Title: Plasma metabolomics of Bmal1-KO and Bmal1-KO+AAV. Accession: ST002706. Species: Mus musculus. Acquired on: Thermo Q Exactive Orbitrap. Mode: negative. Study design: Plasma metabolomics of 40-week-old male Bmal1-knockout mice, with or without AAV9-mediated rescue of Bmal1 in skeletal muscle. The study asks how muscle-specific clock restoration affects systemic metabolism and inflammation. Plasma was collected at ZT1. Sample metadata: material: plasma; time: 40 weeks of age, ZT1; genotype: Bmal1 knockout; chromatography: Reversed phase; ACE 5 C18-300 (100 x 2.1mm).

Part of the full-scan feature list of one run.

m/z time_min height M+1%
216.937 0.71 2.2e5 -
486.739 0.71 2.2e5 -
546.693 0.71 2.2e5 -
630.654 0.71 2.1e5 -
648.627 0.71 2.1e5 -
490.733 0.71 2.0e5 -
606.647 0.71 2.0e5 -
604.649 0.71 1.9e5 -
528.717 0.71 1.8e5 -
664.603 0.71 1.8e5 -
154.928 0.71 1.7e5 -
402.771 0.71 1.7e5 -
696.555 0.71 1.6e5 -
640.596 0.71 1.6e5 -
548.689 0.71 1.6e5 -
662.605 0.71 1.6e5 -
482.700 0.71 1.5e5 -
560.671 0.71 1.5e5 -
269.929 0.71 1.5e5 -
656.571 0.71 1.5e5 -
624.621 0.71 1.4e5 -
508.704 0.71 1.4e5 -
213.967 0.71 1.3e5 -
308.826 0.71 1.3e5 -
524.680 0.71 1.1e5 -
576.645 0.71 1.1e5 -
366.784 0.71 1.0e5 -
360.793 0.71 5.9e5 -
496.679 0.71 5.0e5 -
376.767 0.71 4.8e5 -
148.949 0.71 4.6e5 -
420.749 0.71 4.1e5 -
478.706 0.71 4.1e5 -
364.787 0.71 4.1e5 -
438.720 0.71 3.8e5 -
380.762 0.71 3.7e5 -
422.746 0.71 3.3e5 -
434.726 0.71 3.2e5 -
638.598 0.71 3.1e5 -
480.703 0.71 2.8e5 -
612.592 0.71 2.8e5 -
636.600 0.71 2.6e5 -
652.576 0.71 2.3e5 -
492.683 0.71 2.3e5 -
654.574 0.71 2.3e5 -
594.618 0.71 2.3e5 -
562.668 0.71 2.2e5 -
538.659 0.71 2.2e5 -
476.708 0.71 2.2e5 -
150.947 0.71 2.1e5 -
556.633 0.71 1.8e5 -
712.531 0.71 1.5e5 -
598.613 0.71 1.5e5 -
540.657 0.71 1.5e5 -
440.717 0.71 1.5e5 -
672.547 0.71 1.3e5 -
200.017 0.71 1.1e5 -
378.764 0.72 6.7e5 -
436.723 0.72 6.1e5 -
494.681 0.72 5.5e5 -
336.786 0.72 4.4e5 -
628.568 0.72 4.1e5 -
570.611 0.72 3.6e5 -
626.570 0.72 3.4e5 -
604.562 0.72 3.2e5 -
164.909 0.72 3.0e5 -
554.636 0.72 3.0e5 -
552.638 0.72 2.7e5 -
338.782 0.72 2.4e5 -
596.617 0.72 2.3e5 -
84.990 0.72 2.3e5 -
472.670 0.72 2.3e5 -
498.675 0.72 2.2e5 -
408.721 0.72 2.2e5 -
588.585 0.72 2.1e5 -
614.590 0.72 2.0e5 -
518.686 0.72 1.9e5 -
702.503 0.72 1.7e5 -
606.560 0.72 1.6e5 -
688.525 0.72 1.4e5 -
343.861 0.72 1.3e5 -
534.664 0.72 1.2e5 -
354.759 0.72 6.2e5 -
298.797 0.72 5.9e5 -
510.655 0.72 5.4e5 -
512.652 0.72 4.4e5 -
470.673 0.72 4.0e5 -
644.543 0.72 3.7e5 -
412.717 0.72 3.7e5 -
568.614 0.72 3.3e5 -
542.608 0.72 2.9e5 -
630.566 0.72 2.8e5 -
546.603 0.72 2.5e5 -
514.649 0.72 2.4e5 -
138.921 0.72 2.3e5 -
466.677 0.72 2.2e5 -
140.918 0.72 2.1e5 -
844.339 0.72 1.9e5 -
229.941 0.72 1.7e5 -
414.713 0.72 1.7e5 -
456.692 0.72 1.7e5 -
842.341 0.72 1.5e5 -
686.526 0.72 1.5e5 -
894.348 0.72 1.5e5 -
382.758 0.72 1.4e5 -
704.498 0.72 1.3e5 -
540.610 0.72 1.3e5 -
566.617 0.72 1.2e5 -
350.765 0.72 5.7e5 -
618.540 0.72 5.1e5 -
488.646 0.72 4.3e5 -
410.719 0.72 4.1e5 -
214.836 0.72 3.7e5 -
876.287 0.72 3.7e5 -
584.589 0.72 3.6e5 -
586.587 0.72 3.4e5 -
430.688 0.72 3.0e5 -
600.567 0.72 2.9e5 -
610.594 0.72 2.5e5 -
676.496 0.72 2.5e5 -
356.756 0.72 2.3e5 -
572.608 0.72 2.3e5 -
860.314 0.72 2.0e5 -
508.657 0.72 2.0e5 -
884.321 0.72 2.0e5 -
604.516 0.72 1.6e5 -
734.454 0.72 1.5e5 -
856.317 0.72 1.5e5 -
582.591 0.72 1.3e5 -
908.323 0.72 1.1e5 -
562.534 0.72 1.1e5 -
598.527 0.72 1.0e5 -
370.732 0.73 8.2e5 -
486.649 0.73 8.0e5 -
442.668 0.73 7.7e5 -
426.694 0.73 7.1e5 -
592.535 0.73 6.1e5 -
460.643 0.73 6.0e5 -
314.772 0.73 5.7e5 -
636.512 0.73 5.6e5 -
576.558 0.73 5.2e5 -
594.533 0.73 4.7e5 -
574.560 0.73 4.7e5 -
632.518 0.73 4.7e5 -
606.514 0.73 4.6e5 -
468.675 0.73 4.5e5 -
446.663 0.73 4.3e5 -
590.538 0.73 4.2e5 -
616.543 0.73 4.1e5 -
562.579 0.73 4.1e5 -
558.585 0.73 3.9e5 -
532.579 0.73 3.8e5 -
424.697 0.73 3.8e5 -
578.555 0.73 3.8e5 -
462.640 0.73 3.8e5 -
544.606 0.73 3.5e5 -
498.630 0.73 3.3e5 -
482.655 0.73 3.2e5 -
638.509 0.73 3.1e5 -
596.530 0.73 2.9e5 -
694.471 0.73 2.9e5 -
692.473 0.73 2.6e5 -
530.626 0.73 2.5e5 -
878.285 0.73 2.2e5 -
614.502 0.73 2.0e5 -
538.571 0.73 2.0e5 -
506.618 0.73 2.0e5 -
678.494 0.73 1.8e5 -
564.576 0.73 1.8e5 -
530.580 0.73 1.8e5 -
736.451 0.73 1.7e5 -
274.792 0.73 1.7e5 -
572.562 0.73 1.5e5 -
345.858 0.73 1.4e5 -
146.983 0.73 1.3e5 -
180.883 0.73 1.2e5 -
614.545 0.73 1.2e5 -
608.512 0.73 8.3e5 -
484.652 0.73 7.7e5 -
500.627 0.73 7.6e5 -
610.508 0.73 7.2e5 -
518.598 0.73 7.1e5 -
444.666 0.73 7.0e5 -
428.691 0.73 6.7e5 -
510.566 0.73 6.7e5 -
366.738 0.73 6.6e5 -
634.514 0.73 6.6e5 -
390.654 0.73 6.0e5 -
504.621 0.73 5.4e5 -
628.480 0.73 5.2e5 -
650.489 0.73 5.0e5 -
560.582 0.73 4.8e5 -
306.740 0.73 4.8e5 -
644.454 0.73 4.6e5 -
400.687 0.73 4.6e5 -
620.537 0.73 4.5e5 -
612.506 0.73 4.4e5 -
638.462 0.73 4.4e5 -
602.564 0.73 4.2e5 -
372.730 0.73 4.1e5 -
